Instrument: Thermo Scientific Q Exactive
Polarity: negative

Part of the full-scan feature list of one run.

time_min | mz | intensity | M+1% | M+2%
2.94 | 241.039 | 3.2e5 | - | -
2.94 | 479.373 | 2.2e5 | 39 | -
2.94 | 209.045 | 2.7e5 | - | -
2.95 | 514.667 | 1.6e5 | - | -
2.95 | 272.127 | 1.3e5 | - | -
2.95 | 325.166 | 1.1e5 | - | -
2.95 | 464.330 | 3.3e5 | - | -
2.95 | 99.045 | 1.7e5 | - | -
2.96 | 438.231 | 3.8e5 | 22 | -
2.96 | 146.024 | 2.5e5 | - | -
2.96 | 311.222 | 1.5e5 | - | -
2.96 | 461.181 | 1.3e5 | - | -
2.97 | 436.216 | 3.1e5 | 25 | -
2.97 | 135.894 | 2.1e5 | - | -
2.97 | 522.183 | 2.0e5 | - | -
2.97 | 434.200 | 1.4e5 | - | -
2.97 | 194.057 | 1.4e5 | - | -
2.97 | 440.247 | 1.1e5 | - | -
2.97 | 136.891 | 6.0e5 | - | -
2.97 | 206.082 | 4.4e5 | - | -
2.97 | 489.063 | 1.8e5 | - | -
2.97 | 288.018 | 1.7e5 | - | -
2.97 | 132.900 | 1.3e5 | - | -
2.98 | 166.062 | 1.5e5 | - | -
2.98 | 355.010 | 1.5e5 | - | -
2.98 | 277.015 | 1.2e5 | - | -
2.99 | 299.026 | 4.5e5 | - | -
2.99 | 241.084 | 1.8e5 | - | -
2.99 | 353.013 | 3.2e5 | - | -
2.99 | 439.282 | 2.8e5 | - | -
2.99 | 301.121 | 1.2e5 | - | -
2.99 | 410.221 | 1.2e5 | - | -
3.00 | 412.216 | 6.4e5 | 21 | -
3.00 | 192.049 | 4.5e5 | - | -
3.00 | 160.043 | 4.4e5 | - | -
3.00 | 408.185 | 3.7e5 | 27 | -
3.00 | 504.242 | 2.0e5 | - | -
3.00 | 339.210 | 1.4e5 | - | -
3.00 | 353.233 | 1.4e5 | - | -
3.00 | 401.231 | 1.3e5 | - | -
3.00 | 513.917 | 1.3e5 | - | -
3.00 | 541.148 | 1.3e5 | - | -
3.00 | 695.370 | 1.2e5 | - | -
3.00 | 215.092 | 1.1e5 | - | -
3.01 | 242.176 | 8.3e5 | 15 | -
3.01 | 530.279 | 7.8e5 | 30 | -
3.01 | 422.162 | 7.3e5 | - | -
3.01 | 101.060 | 4.3e5 | - | -
3.01 | 427.169 | 4.3e5 | - | -
3.01 | 345.087 | 4.2e5 | - | -
3.01 | 331.142 | 4.2e5 | 29 | -
3.01 | 449.173 | 3.6e5 | 48 | 27
3.01 | 477.281 | 3.5e5 | - | -
3.01 | 384.185 | 2.5e5 | - | -
3.01 | 250.019 | 2.1e5 | - | -
3.01 | 115.041 | 1.7e5 | - | -
3.01 | 540.330 | 1.6e5 | - | -
3.01 | 159.031 | 1.5e5 | - | -
3.01 | 231.123 | 1.5e5 | - | -
3.01 | 299.186 | 1.5e5 | - | -
3.01 | 451.213 | 1.5e5 | - | -
3.01 | 275.045 | 1.4e5 | - | -
3.01 | 337.215 | 1.4e5 | - | -
3.01 | 405.910 | 1.4e5 | - | -
3.01 | 241.108 | 1.3e5 | - | -
3.01 | 157.050 | 1.1e5 | - | -
3.01 | 199.097 | 1.1e5 | - | -
3.01 | 277.144 | 1.1e5 | - | -
3.01 | 187.097 | 1.1e5 | - | -
3.01 | 278.153 | 1.1e5 | - | -
3.01 | 511.703 | 1.1e5 | - | -
3.01 | 620.335 | 6.9e5 | 33 | -
3.01 | 556.352 | 4.7e5 | - | -
3.01 | 289.101 | 4.5e5 | - | -
3.01 | 377.081 | 3.7e5 | 27 | -
3.01 | 525.215 | 3.1e5 | - | -
3.01 | 596.291 | 2.8e5 | - | -
3.01 | 255.114 | 2.6e5 | - | -
3.01 | 367.213 | 2.6e5 | - | -
3.01 | 400.180 | 2.1e5 | - | -
3.01 | 426.196 | 1.8e5 | - | -
3.01 | 409.235 | 1.7e5 | - | -
3.01 | 283.191 | 1.7e5 | - | -
3.01 | 363.210 | 1.5e5 | - | -
3.01 | 228.044 | 1.4e5 | - | -
3.01 | 399.679 | 1.4e5 | - | -
3.01 | 243.123 | 1.2e5 | - | -
3.01 | 301.165 | 1.2e5 | - | -
3.01 | 279.160 | 1.1e5 | - | -
3.01 | 323.180 | 1.1e5 | - | -
3.02 | 158.082 | 5.4e5 | - | -
3.02 | 369.228 | 1.8e5 | - | -
3.02 | 273.170 | 1.7e5 | - | -
3.02 | 405.205 | 1.4e5 | - | -
3.02 | 116.034 | 1.4e5 | - | -
3.02 | 697.355 | 1.3e5 | - | -
3.02 | 403.234 | 1.3e5 | - | -
3.02 | 241.030 | 1.1e5 | - | -
3.02 | 159.102 | 1.1e5 | - | -
3.02 | 299.150 | 1.1e5 | - | -
3.02 | 285.207 | 7.6e5 | 22 | -
3.02 | 413.057 | 6.3e5 | - | -
3.02 | 257.175 | 5.6e5 | - | -
3.02 | 489.238 | 3.5e5 | - | -
3.02 | 504.309 | 2.9e5 | - | -
3.02 | 423.165 | 2.6e5 | - | -
3.02 | 317.161 | 2.0e5 | - | -
3.02 | 481.235 | 1.9e5 | - | -
3.02 | 436.244 | 1.9e5 | - | -
3.02 | 474.146 | 1.9e5 | - | -
3.02 | 185.081 | 1.8e5 | - | -
3.02 | 529.312 | 1.8e5 | - | -
3.02 | 606.284 | 1.8e5 | - | -
3.02 | 440.162 | 1.8e5 | - | -
3.02 | 157.087 | 1.8e5 | - | -
3.02 | 552.307 | 1.7e5 | - | -
3.02 | 434.162 | 1.6e5 | - | -
3.02 | 501.664 | 1.5e5 | - | -
3.02 | 271.191 | 1.5e5 | - | -
3.02 | 460.245 | 1.5e5 | - | -
3.02 | 598.300 | 1.3e5 | - | -
3.02 | 354.134 | 1.3e5 | - | -
3.02 | 503.258 | 1.3e5 | - | -
3.02 | 527.211 | 1.1e5 | - | -
3.02 | 331.176 | 1.1e5 | - | -
3.02 | 255.141 | 1.1e5 | - | -
3.03 | 632.300 | 9.2e5 | 46 | -
3.03 | 643.288 | 5.6e5 | 34 | -
3.03 | 478.294 | 4.9e5 | 31 | -
3.03 | 628.361 | 4.7e5 | 45 | -
3.03 | 634.317 | 4.1e5 | 36 | -
3.03 | 433.235 | 4.0e5 | 24 | -
3.03 | 544.316 | 3.2e5 | 39 | 39
3.03 | 597.304 | 3.1e5 | - | -
3.03 | 508.340 | 2.9e5 | - | -
3.03 | 87.045 | 2.9e5 | - | -
3.03 | 231.077 | 2.7e5 | - | -
3.03 | 245.093 | 2.1e5 | - | -
3.03 | 636.331 | 1.8e5 | - | -
3.03 | 428.210 | 1.7e5 | - | -
3.03 | 180.077 | 1.6e5 | - | -
3.03 | 537.664 | 1.6e5 | - | -
3.03 | 485.091 | 1.6e5 | - | -
3.03 | 522.252 | 1.6e5 | - | -
3.03 | 338.012 | 1.5e5 | - | -
3.03 | 243.160 | 1.5e5 | - | -
3.03 | 419.667 | 1.3e5 | - | -
3.03 | 305.160 | 1.3e5 | - | -
3.03 | 184.097 | 1.3e5 | - | -
3.03 | 351.102 | 1.3e5 | - | -
3.03 | 160.024 | 1.2e5 | - | -
3.03 | 723.401 | 1.2e5 | - | -
3.03 | 319.027 | 1.1e5 | - | -
3.03 | 159.066 | 1.1e5 | - | -
3.03 | 171.056 | 1.1e5 | - | -
3.03 | 464.301 | 9.1e5 | 28 | -
3.03 | 661.275 | 8.8e5 | 29 | -
3.03 | 595.288 | 7.4e5 | - | -
3.03 | 604.318 | 7.0e5 | 42 | 31
3.03 | 524.298 | 5.7e5 | 31 | 101
3.03 | 498.263 | 5.6e5 | 28 | -
3.03 | 454.111 | 4.3e5 | 24 | -
3.03 | 571.288 | 4.2e5 | 26 | -
3.03 | 462.285 | 4.1e5 | 33 | -
3.03 | 457.235 | 3.6e5 | - | -
3.03 | 576.286 | 3.5e5 | - | -
3.03 | 608.300 | 2.9e5 | 39 | -
3.03 | 285.126 | 2.8e5 | - | -
3.03 | 645.304 | 2.6e5 | 41 | -
3.03 | 241.073 | 2.6e5 | - | -
3.03 | 415.054 | 2.5e5 | - | -
3.03 | 663.290 | 2.5e5 | - | -
3.03 | 303.146 | 2.4e5 | - | -
3.03 | 496.267 | 2.3e5 | - | -
3.03 | 405.902 | 2.2e5 | - | -
3.03 | 560.277 | 2.2e5 | - | -
3.03 | 568.361 | 2.0e5 | - | -
3.03 | 524.657 | 2.0e5 | 71 | -
3.03 | 610.267 | 1.6e5 | - | -
3.03 | 245.139 | 1.6e5 | - | -
3.03 | 610.316 | 1.6e5 | - | -
3.03 | 403.189 | 1.5e5 | - | -
3.03 | 175.059 | 1.4e5 | - | -
3.03 | 229.144 | 1.4e5 | - | -
3.03 | 315.181 | 1.4e5 | - | -
3.03 | 514.672 | 1.3e5 | - | -
3.03 | 552.330 | 1.3e5 | - | -
3.03 | 588.330 | 1.3e5 | - | -
3.03 | 458.348 | 1.2e5 | - | -
3.03 | 470.280 | 1.1e5 | - | -
3.03 | 286.050 | 1.1e5 | - | -
3.03 | 526.218 | 1.1e5 | - | -
3.04 | 307.112 | 7.6e5 | 17 | -
3.04 | 159.056 | 7.2e5 | - | -
3.04 | 178.051 | 3.5e5 | - | -
3.04 | 204.066 | 3.4e5 | - | -
3.04 | 99.009 | 3.0e5 | - | -
3.04 | 525.664 | 2.8e5 | 49 | -
3.04 | 146.028 | 2.6e5 | - | -
3.04 | 260.044 | 1.7e5 | - | -
